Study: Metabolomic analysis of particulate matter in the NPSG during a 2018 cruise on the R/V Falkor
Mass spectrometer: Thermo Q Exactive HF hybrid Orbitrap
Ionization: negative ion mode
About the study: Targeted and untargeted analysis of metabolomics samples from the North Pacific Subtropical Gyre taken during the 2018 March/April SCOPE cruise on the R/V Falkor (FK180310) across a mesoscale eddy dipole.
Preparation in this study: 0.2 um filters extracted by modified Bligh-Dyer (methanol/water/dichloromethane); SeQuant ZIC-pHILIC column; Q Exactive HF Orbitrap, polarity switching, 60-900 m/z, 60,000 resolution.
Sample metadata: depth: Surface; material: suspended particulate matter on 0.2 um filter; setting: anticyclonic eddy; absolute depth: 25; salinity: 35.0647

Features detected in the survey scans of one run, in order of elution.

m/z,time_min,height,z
68.013,12.67,3.6e5,-
61.017,12.67,3.5e5,-
110.035,12.67,1.9e5,-
65.997,12.67,1.9e5,-
157.086,12.67,1.8e5,-
157.997,12.70,1.1e5,-
136.076,12.73,8.7e4,-
115.039,12.75,3.2e5,-
231.087,12.75,1.4e5,-
138.019,12.75,1.0e5,-
160.978,12.75,9.7e4,-
174.940,12.76,1.1e5,-
81.045,12.78,4.2e5,-
138.066,12.78,2.4e5,-
198.078,12.78,1.6e5,-
60.974,12.78,1.5e5,-
172.062,12.78,1.4e5,-
171.067,12.79,3.7e5,-
157.015,12.79,2.1e5,-
61.004,12.79,1.9e5,-
94.913,12.81,1.5e5,-
72.008,12.81,1.0e5,-
150.950,12.82,9.6e4,-
273.135,12.84,1.1e5,-
219.087,12.84,9.8e4,-
157.051,12.88,5.9e5,-
134.035,12.88,5.8e5,-
78.918,12.88,5.7e5,-
121.051,12.88,5.5e5,-
148.051,12.88,5.4e5,-
136.051,12.88,5.4e5,-
163.062,12.88,5.3e5,-
118.040,12.88,4.8e5,-
150.066,12.88,4.5e5,-
123.055,12.88,3.8e5,-
90.009,12.88,3.6e5,-
147.067,12.88,3.2e5,-
93.008,12.88,3.1e5,-
189.078,12.88,3.1e5,-
162.066,12.88,3.1e5,-
149.046,12.88,2.8e5,-
121.040,12.88,2.7e5,-
125.035,12.88,2.6e5,-
146.035,12.88,2.4e5,-
187.061,12.88,2.3e5,-
96.008,12.88,1.9e5,-
128.034,12.88,1.7e5,-
202.073,12.88,1.6e5,-
217.108,12.88,9.2e4,-
194.931,12.90,2.7e5,-
115.075,12.91,4.4e5,-
60.957,12.91,2.3e5,-
158.007,12.91,1.4e5,-
176.932,12.93,4.5e5,-
210.908,12.93,2.7e5,-
82.029,12.94,6.2e5,-
256.877,12.94,4.1e5,-
164.934,12.94,3.3e5,-
272.855,12.94,2.5e5,-
95.983,12.97,5.4e5,-
114.935,13.00,3.0e5,-
96.888,13.02,5.5e5,-
60.947,13.03,2.9e5,-
157.123,13.05,3.8e5,-
61.027,13.05,2.3e5,-
194.877,13.06,3.5e5,-
740.788,13.09,5.7e5,-
227.322,13.09,5.4e5,-
198.927,13.09,5.2e5,-
644.817,13.11,5.8e5,-
129.055,13.11,4.8e5,-
850.838,13.11,4.1e5,-
111.946,13.12,5.5e5,-
526.777,13.12,5.1e5,-
637.877,13.14,4.5e5,-
97.047,13.15,5.2e5,-
96.994,13.15,4.0e5,-
535.767,13.15,3.4e5,-
529.822,13.17,3.8e5,-
97.029,13.18,6.6e5,-
507.853,13.18,4.1e5,-
198.918,13.20,6.0e5,-
659.847,13.20,3.4e5,-
512.796,13.21,6.3e5,-
757.814,13.21,5.9e5,-
91.021,13.21,3.1e5,-
227.318,13.23,5.4e5,-
78.918,13.23,4.8e5,-
75.008,13.26,3.6e5,-
100.959,13.29,6.3e5,-
60.869,13.29,6.1e5,-
178.912,13.29,3.6e5,-
227.321,13.32,4.6e5,-
90.970,13.32,4.0e5,-
112.984,13.32,3.6e5,-
60.869,13.35,4.7e5,-
96.888,13.35,3.9e5,-
254.871,13.38,6.8e5,-
161.081,13.40,2.9e5,-
155.906,13.40,2.4e5,-
